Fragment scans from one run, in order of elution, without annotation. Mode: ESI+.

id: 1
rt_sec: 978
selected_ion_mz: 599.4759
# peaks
(313.1435 100)
(597.4347 34)
(314.1945 32)
(255.0815 28)
(555.2109 25)
(433.2127 20)
(271.1112 16)
(511.1428 15)
(556.2583 15)
(349.1886 14)
$$$$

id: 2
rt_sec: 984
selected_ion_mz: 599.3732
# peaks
(313.1589 100)
(597.4386 35)
(255.1596 27)
(555.2104 25)
(433.2693 23)
(314.1991 19)
(317.1818 16)
(580.3784 16)
(271.2067 12)
(581.3885 12)
$$$$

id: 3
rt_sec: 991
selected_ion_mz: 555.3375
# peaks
(536.4276 100)
(537.5159 86)
(310.2629 36)
(511.1901 35)
(407.9894 32)
(538.5002 24)
(536.6166 21)
(327.2227 17)
(264.2333 11)
(298.2232 10)
$$$$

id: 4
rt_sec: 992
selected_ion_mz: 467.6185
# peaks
(239.1053 100)
(451.2279 100)
(448.4501 84)
(259.0609 67)
(449.3983 67)
(421.2910 60)
(450.2559 41)
(355.0820 41)
(337.1364 40)
(423.2148 38)
$$$$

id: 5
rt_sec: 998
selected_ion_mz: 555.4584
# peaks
(536.4596 100)
(537.4915 47)
(408.0224 17)
(538.4717 13)
(310.1948 9)
(535.3815 9)
(327.2370 8)
(467.2207 8)
(298.1321 7)
(511.1443 7)
$$$$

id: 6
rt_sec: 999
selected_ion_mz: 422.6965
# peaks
(336.2356 100)
(134.1145 51)
(337.2527 47)
(296.2318 14)
(322.2539 13)
(148.1375 12)
(338.2172 11)
(350.3109 10)
(351.2740 6)
(135.0858 5)
$$$$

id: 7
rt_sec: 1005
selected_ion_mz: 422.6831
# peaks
(336.2458 100)
(337.2597 41)
(134.0852 36)
(148.1077 14)
(350.2606 8)
(322.2107 8)
(338.2103 7)
(296.2234 7)
(323.2949 4)
(351.2394 4)
$$$$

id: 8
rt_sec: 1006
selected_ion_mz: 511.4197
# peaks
(467.2511 100)
(495.3098 80)
(327.2535 77)
(494.4741 73)
(283.1357 71)
(303.1393 62)
(475.3541 54)
(492.5759 50)
(379.1388 41)
(256.3215 40)
$$$$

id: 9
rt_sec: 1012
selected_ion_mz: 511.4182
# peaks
(327.1821 100)
(467.2005 88)
(283.2251 61)
(465.2047 46)
(494.5245 42)
(377.3667 39)
(256.1417 35)
(452.3302 34)
(469.2289 34)
(303.1109 33)
$$$$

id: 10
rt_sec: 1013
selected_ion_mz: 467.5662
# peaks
(283.1737 100)
(451.2348 63)
(423.2065 54)
(259.0521 35)
(450.3636 30)
(356.1649 29)
(337.2384 28)
(239.1445 26)
(421.3486 25)
(411.7140 24)
$$$$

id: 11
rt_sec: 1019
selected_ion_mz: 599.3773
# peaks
(555.1795 100)
(565.4497 85)
(537.2413 70)
(555.3427 47)
(493.2372 46)
(511.2077 44)
(581.3934 40)
(537.5234 37)
(580.4535 30)
(582.4696 28)
$$$$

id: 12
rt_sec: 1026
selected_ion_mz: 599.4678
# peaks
(537.4844 100)
(555.2323 99)
(565.3468 44)
(562.4061 41)
(579.3989 25)
(311.2943 25)
(361.1783 25)
(423.1473 24)
(597.1700 24)
(467.1938 24)
$$$$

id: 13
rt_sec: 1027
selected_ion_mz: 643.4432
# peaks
(609.4384 100)
(599.2727 58)
(551.4128 24)
(581.3403 24)
(537.2429 22)
(511.2157 21)
(600.2317 20)
(625.2914 18)
(626.5548 15)
(475.1216 15)
$$$$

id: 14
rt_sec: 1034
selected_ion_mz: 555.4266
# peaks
(536.4799 100)
(537.5048 55)
(407.9740 29)
(310.3150 22)
(511.2489 17)
(264.2690 17)
(538.4359 15)
(408.9564 14)
(281.2015 10)
(347.1605 10)
$$$$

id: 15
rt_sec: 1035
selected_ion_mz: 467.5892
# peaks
(451.2567 100)
(259.1118 87)
(283.1684 80)
(239.0726 74)
(337.1917 66)
(423.1178 65)
(450.2665 55)
(339.1691 50)
(445.4612 47)
(426.2726 45)
$$$$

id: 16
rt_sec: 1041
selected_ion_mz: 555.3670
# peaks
(536.4554 100)
(537.4717 57)
(407.9984 47)
(511.1950 40)
(538.4366 29)
(371.2111 23)
(539.3043 18)
(298.3658 15)
(493.2616 15)
(327.1773 13)
$$$$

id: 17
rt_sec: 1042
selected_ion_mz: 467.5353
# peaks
(451.3866 100)
(239.1380 89)
(450.3194 82)
(337.1293 75)
(423.1864 74)
(283.1138 67)
(341.0342 62)
(299.1983 60)
(311.1495 55)
(355.0124 53)
$$$$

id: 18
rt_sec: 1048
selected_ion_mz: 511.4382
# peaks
(467.2004 100)
(327.1810 95)
(493.2525 73)
(495.3302 67)
(491.4176 44)
(256.2708 43)
(283.1180 43)
(465.2920 42)
(423.3157 37)
(257.0988 29)
$$$$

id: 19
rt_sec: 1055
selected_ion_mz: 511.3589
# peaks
(467.2206 100)
(283.1181 45)
(423.1772 39)
(327.1844 33)
(492.3947 28)
(303.0804 25)
(491.2596 18)
(442.0244 16)
(264.2098 15)
(350.2013 15)
$$$$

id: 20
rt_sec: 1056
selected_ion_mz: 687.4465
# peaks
(430.0636 100)
(431.0652 95)
(429.0685 76)
(600.2607 74)
(643.3307 54)
(354.9551 33)
(432.0002 25)
(685.3527 20)
(357.0289 16)
(555.2568 13)
$$$$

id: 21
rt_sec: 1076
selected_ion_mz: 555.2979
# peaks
(536.4994 100)
(537.5492 35)
(298.2974 12)
(511.1795 11)
(455.2648 8)
(310.2888 8)
(423.1147 8)
(538.3772 8)
(371.2576 7)
(239.1803 6)
$$$$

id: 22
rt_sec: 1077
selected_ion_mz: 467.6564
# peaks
(337.1193 100)
(339.1215 64)
(335.1441 47)
(334.1472 37)
(327.1280 34)
(338.1558 34)
(432.2940 32)
(300.2342 31)
(433.2619 31)
(446.1964 31)
$$$$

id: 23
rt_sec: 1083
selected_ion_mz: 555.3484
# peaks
(536.4773 100)
(537.4998 67)
(511.1505 19)
(310.2748 14)
(264.2144 13)
(539.2725 13)
(538.2581 10)
(538.4225 9)
(298.2310 9)
(405.1413 6)
$$$$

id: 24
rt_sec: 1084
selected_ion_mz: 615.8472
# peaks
(597.4493 100)
(598.3889 43)
(523.4337 18)
(596.4993 17)
(580.4767 16)
(541.4362 14)
(337.2393 9)
(581.5245 9)
(599.4891 9)
(578.5391 8)
$$$$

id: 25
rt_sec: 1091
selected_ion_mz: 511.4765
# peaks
(502.3971 100)
(500.8083 99)
(492.5616 90)
(507.2599 86)
(467.2395 83)
(488.9111 81)
(491.3051 74)
(494.1761 73)
(493.1402 71)
(327.0824 69)
$$$$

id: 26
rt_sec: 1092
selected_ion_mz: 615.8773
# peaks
(597.4219 100)
(598.4353 42)
(523.3904 19)
(580.5057 19)
(596.4559 17)
(524.4475 11)
(531.3649 9)
(505.4356 9)
(542.3869 9)
(545.3174 9)
$$$$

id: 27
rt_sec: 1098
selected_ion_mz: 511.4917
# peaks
(493.1676 100)
(467.1886 99)
(502.5125 84)
(302.1010 77)
(495.2173 70)
(489.1977 65)
(464.8899 60)
(413.0052 58)
(398.8177 56)
(468.7099 55)
$$$$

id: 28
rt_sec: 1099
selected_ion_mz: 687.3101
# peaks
(430.0465 100)
(431.0073 64)
(429.0296 50)
(668.5509 49)
(643.1815 30)
(355.0134 25)
(644.2557 20)
(599.2216 18)
(356.0585 18)
(643.3714 18)
$$$$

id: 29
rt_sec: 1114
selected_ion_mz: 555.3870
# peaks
(511.2628 100)
(536.3323 67)
(362.8845 51)
(531.9200 48)
(493.2454 45)
(405.1317 38)
(536.6039 37)
(494.1666 29)
(539.2167 26)
(537.3063 25)
$$$$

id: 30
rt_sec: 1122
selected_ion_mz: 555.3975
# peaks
(511.2379 100)
(455.2163 48)
(512.1957 43)
(493.1906 38)
(500.7427 37)
(531.3470 35)
(362.8750 35)
(492.0349 31)
(467.2699 28)
(509.6930 26)
$$$$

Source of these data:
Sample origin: Fungi
Instrument: amaZon X
Preparation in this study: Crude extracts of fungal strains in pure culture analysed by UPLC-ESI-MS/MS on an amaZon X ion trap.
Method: UPLC-ESI-MS/MS, amaZon X
Setting: root endosphere isolate
Material: crude extract of pure fungal culture
Data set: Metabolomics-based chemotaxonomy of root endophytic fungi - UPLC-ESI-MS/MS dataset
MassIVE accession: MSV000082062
